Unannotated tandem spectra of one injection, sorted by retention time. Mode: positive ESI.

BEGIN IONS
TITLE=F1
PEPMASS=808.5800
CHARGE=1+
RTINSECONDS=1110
184.0800 100
185.0739 14
END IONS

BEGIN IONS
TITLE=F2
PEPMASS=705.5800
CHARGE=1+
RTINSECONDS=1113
184.0735 100
185.0770 26
186.0777 12
END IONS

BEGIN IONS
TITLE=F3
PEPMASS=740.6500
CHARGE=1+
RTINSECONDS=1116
184.0685 100
185.0401 26
186.0142 9
710.8639 17
722.7488 16
740.6543 9
END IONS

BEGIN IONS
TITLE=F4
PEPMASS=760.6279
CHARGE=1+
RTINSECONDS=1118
146.9821 11
184.0737 17
577.5637 100
701.5568 37
END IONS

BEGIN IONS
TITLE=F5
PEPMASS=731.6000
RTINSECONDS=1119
184.0735 100
185.0771 26
186.0779 10
END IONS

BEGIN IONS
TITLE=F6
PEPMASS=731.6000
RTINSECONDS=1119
184.0346 100
185.0353 26
186.0374 9
713.6176 16
END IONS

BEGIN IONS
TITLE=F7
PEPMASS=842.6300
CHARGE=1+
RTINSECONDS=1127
184.1399 4
655.7227 4
656.6550 4
657.7432 42
783.6381 8
784.6511 47
804.6449 100
805.6670 36
END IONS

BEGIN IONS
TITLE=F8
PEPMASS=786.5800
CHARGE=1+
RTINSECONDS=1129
124.9999 5
184.0735 100
185.0771 41
186.0778 39
187.0813 8
END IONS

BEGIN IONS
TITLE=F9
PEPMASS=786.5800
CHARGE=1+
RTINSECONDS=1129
184.0335 100
185.0536 37
186.0486 33
187.0325 7
645.6252 8
743.5315 11
END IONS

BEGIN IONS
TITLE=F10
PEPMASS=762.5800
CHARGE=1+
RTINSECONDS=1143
184.0736 100
185.0772 43
186.0779 48
187.0815 10
END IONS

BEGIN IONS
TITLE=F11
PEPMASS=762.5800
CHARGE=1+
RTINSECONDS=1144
184.0982 100
185.0908 58
186.0756 62
187.0602 13
END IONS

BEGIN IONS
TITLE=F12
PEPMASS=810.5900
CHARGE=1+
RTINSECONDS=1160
184.0572 100
185.0185 18
749.5219 6
750.5457 28
751.5236 6
810.5930 4
END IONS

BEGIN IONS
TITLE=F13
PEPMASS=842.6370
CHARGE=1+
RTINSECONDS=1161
126.9069 5
146.9819 42
184.0730 53
373.4222 5
545.9547 5
595.7227 6
637.5171 15
659.5002 100
783.4987 8
822.6966 5
END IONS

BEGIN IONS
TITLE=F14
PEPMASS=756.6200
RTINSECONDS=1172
184.0862 100
185.0406 32
186.0464 23
END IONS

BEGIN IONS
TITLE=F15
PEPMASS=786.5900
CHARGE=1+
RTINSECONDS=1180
184.1119 100
185.0421 18
END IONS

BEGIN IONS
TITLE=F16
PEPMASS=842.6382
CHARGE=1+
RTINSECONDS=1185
184.1696 22
657.7478 21
659.4503 8
782.7677 17
783.7069 100
784.7095 86
825.0602 7
END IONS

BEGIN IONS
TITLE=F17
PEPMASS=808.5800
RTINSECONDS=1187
184.0585 63
624.5576 11
625.5347 5
747.6178 9
748.5571 100
749.5499 37
END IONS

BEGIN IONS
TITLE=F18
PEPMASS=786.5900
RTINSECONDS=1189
184.0569 100
185.0622 18
743.5718 11
786.5972 17
END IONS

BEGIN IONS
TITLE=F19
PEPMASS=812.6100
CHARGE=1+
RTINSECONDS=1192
184.0739 100
185.0301 18
END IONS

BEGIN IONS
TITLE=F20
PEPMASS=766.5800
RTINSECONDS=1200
184.0900 31
625.5956 100
705.6741 7
706.6218 79
707.5793 38
END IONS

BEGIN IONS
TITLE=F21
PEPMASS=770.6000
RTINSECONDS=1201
184.0675 100
185.0397 19
END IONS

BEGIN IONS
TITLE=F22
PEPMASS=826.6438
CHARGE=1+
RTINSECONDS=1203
184.1978 16
464.5636 14
465.4216 13
641.5877 40
766.6729 20
767.5501 100
768.6544 75
794.6447 17
808.7808 19
809.6651 16
END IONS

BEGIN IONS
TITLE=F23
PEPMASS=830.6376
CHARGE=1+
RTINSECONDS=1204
104.1075 4
146.9821 23
184.0736 43
239.7335 4
445.2665 10
621.1334 5
646.5503 12
647.4361 20
647.5596 100
771.5529 22
END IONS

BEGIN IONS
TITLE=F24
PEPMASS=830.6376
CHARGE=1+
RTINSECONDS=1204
504.4199 4
647.6074 10
770.7628 9
771.6030 100
772.6187 24
790.5639 5
794.6068 7
830.6362 15
END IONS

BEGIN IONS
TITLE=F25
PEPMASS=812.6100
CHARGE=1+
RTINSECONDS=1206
184.0425 100
185.0231 16
752.4878 13
753.5261 6
END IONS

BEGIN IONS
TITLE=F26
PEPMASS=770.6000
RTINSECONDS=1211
184.0429 100
185.0628 25
186.0508 7
END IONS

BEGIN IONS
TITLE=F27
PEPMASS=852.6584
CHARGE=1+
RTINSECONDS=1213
478.3430 22
536.3788 10
669.5892 9
734.6908 22
735.6929 100
792.7229 30
793.7100 62
794.8188 30
817.7296 9
834.8644 21
END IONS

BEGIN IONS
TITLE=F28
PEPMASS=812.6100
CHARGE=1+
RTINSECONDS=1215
184.1397 100
185.0480 17
END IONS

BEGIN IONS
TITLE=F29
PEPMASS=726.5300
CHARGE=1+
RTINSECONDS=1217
361.3909 17
362.3781 28
363.4240 17
364.3558 91
365.3096 100
366.2902 44
707.6808 18
708.6536 31
END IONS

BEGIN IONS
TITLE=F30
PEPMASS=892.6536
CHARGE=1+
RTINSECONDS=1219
761.8039 13
833.6791 5
834.7350 100
END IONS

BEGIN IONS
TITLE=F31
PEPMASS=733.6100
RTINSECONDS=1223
184.0389 100
185.1017 24
186.1547 10
715.7249 12
END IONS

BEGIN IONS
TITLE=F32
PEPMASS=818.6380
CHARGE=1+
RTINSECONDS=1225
184.0833 10
677.6568 5
759.7161 29
760.6993 100
END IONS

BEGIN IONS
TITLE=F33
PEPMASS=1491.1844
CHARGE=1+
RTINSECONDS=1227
731.6744 51
760.6682 68
774.6816 9
943.7046 100
END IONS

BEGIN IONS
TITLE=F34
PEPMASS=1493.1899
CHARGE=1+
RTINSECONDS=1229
731.6874 23
732.6248 48
733.7151 24
760.6230 47
761.6436 66
762.5994 39
775.6738 10
943.6926 50
944.6915 100
945.6917 69
END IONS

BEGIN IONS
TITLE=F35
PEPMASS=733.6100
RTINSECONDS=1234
184.0765 100
185.0732 30
186.0677 10
715.6193 16
END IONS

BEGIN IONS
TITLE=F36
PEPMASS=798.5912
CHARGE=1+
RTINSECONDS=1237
184.0844 28
739.5879 100
END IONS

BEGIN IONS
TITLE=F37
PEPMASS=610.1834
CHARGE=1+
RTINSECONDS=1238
149.0450 18
221.0846 38
239.0951 11
266.9994 13
281.0512 23
285.0099 31
299.0620 16
355.0704 100
400.9850 17
415.0370 11
END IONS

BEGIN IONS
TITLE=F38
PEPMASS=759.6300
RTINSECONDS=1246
184.0691 100
185.0719 31
186.0935 13
741.7970 19
END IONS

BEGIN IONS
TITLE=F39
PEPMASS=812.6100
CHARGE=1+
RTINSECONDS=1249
184.0655 100
185.0731 19
END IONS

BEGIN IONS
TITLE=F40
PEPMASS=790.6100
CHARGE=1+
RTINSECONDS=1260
184.0735 100
185.0771 42
186.0778 40
187.0813 7
END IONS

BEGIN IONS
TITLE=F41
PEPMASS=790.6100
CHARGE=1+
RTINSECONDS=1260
184.0366 100
185.0978 37
186.1021 38
187.1010 6
END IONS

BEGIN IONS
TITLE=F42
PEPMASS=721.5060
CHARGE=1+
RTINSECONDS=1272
184.0734 100
185.0773 21
186.0775 12
280.2989 10
END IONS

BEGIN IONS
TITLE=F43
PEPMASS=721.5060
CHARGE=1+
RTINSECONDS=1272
184.0889 100
186.0913 10
283.3513 18
284.2526 10
481.4921 8
591.4322 9
597.6575 19
661.5330 20
663.5538 12
703.6728 29
END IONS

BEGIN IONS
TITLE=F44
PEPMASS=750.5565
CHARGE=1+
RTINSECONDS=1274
184.0664 100
185.0993 21
364.2440 13
390.2660 15
392.3799 9
625.5882 48
626.6368 56
663.4793 6
707.5906 8
732.5739 8
END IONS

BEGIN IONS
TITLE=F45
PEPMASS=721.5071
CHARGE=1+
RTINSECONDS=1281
184.0735 100
185.0771 22
186.0777 13
END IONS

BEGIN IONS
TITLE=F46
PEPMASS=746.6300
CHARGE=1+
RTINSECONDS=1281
184.0525 100
185.0638 15
603.6943 4
604.6823 11
605.6227 59
728.6971 11
END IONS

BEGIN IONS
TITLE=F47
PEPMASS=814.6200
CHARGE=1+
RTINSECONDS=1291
184.0992 100
185.0649 19
END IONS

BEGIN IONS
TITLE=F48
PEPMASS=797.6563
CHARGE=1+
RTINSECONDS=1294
184.0805 100
185.0620 6
737.6124 5
738.6223 5
779.7105 15
END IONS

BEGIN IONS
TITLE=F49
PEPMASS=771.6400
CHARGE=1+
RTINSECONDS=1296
184.0674 100
711.6116 15
712.6161 5
753.7279 14
END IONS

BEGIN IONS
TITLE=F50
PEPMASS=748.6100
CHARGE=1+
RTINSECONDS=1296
184.0752 100
185.0349 25
186.0465 8
END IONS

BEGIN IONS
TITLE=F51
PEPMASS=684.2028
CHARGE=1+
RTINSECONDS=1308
149.0451 27
221.0848 47
225.0434 27
266.2845 17
281.0516 17
285.0100 19
341.0185 100
355.0707 66
359.0290 78
429.0892 41
END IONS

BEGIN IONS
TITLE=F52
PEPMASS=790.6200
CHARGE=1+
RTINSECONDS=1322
184.0540 100
185.0800 17
747.5712 13
END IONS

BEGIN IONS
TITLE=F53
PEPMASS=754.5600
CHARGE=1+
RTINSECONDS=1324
361.3114 13
362.3036 21
363.2891 14
392.3481 65
393.3259 100
394.3144 58
613.6059 18
736.5876 35
END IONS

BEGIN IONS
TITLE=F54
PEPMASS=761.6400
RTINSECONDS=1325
184.0680 100
185.0837 30
186.0723 11
743.8208 18
END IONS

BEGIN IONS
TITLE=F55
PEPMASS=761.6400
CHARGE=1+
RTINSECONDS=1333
184.0798 100
185.0689 29
186.0955 11
743.7650 17
END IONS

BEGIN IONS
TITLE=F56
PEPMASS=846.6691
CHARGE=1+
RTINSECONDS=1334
661.7263 34
787.6512 58
788.6780 100
816.4600 10
829.4271 4
END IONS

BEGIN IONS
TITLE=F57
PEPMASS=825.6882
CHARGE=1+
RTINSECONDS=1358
184.0833 100
185.0229 5
765.6832 10
766.6421 15
796.4440 6
807.7343 14
END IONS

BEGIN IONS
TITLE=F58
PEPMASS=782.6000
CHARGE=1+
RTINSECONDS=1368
389.3195 21
390.3271 35
391.3730 23
392.3338 77
393.3077 100
394.2852 45
723.5833 4
763.6356 13
764.6556 30
782.6103 4
END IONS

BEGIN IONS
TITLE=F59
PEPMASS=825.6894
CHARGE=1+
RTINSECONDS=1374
184.0540 100
765.7548 10
766.7056 50
795.9529 8
807.7768 22
END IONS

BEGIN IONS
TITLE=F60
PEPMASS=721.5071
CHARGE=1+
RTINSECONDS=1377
184.0433 29
465.3851 32
495.5870 18
591.2268 28
597.6273 34
661.5385 57
663.6353 26
686.4875 16
703.4654 100
704.6185 34
END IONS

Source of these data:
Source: Homo sapiens
MS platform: LTQ Velos ETD
Study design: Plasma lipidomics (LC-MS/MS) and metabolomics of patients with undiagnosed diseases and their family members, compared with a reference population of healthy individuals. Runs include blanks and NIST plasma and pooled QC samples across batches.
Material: blood plasma
Clinical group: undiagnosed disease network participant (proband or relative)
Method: LC-MS/MS lipidomics, positive mode
Title: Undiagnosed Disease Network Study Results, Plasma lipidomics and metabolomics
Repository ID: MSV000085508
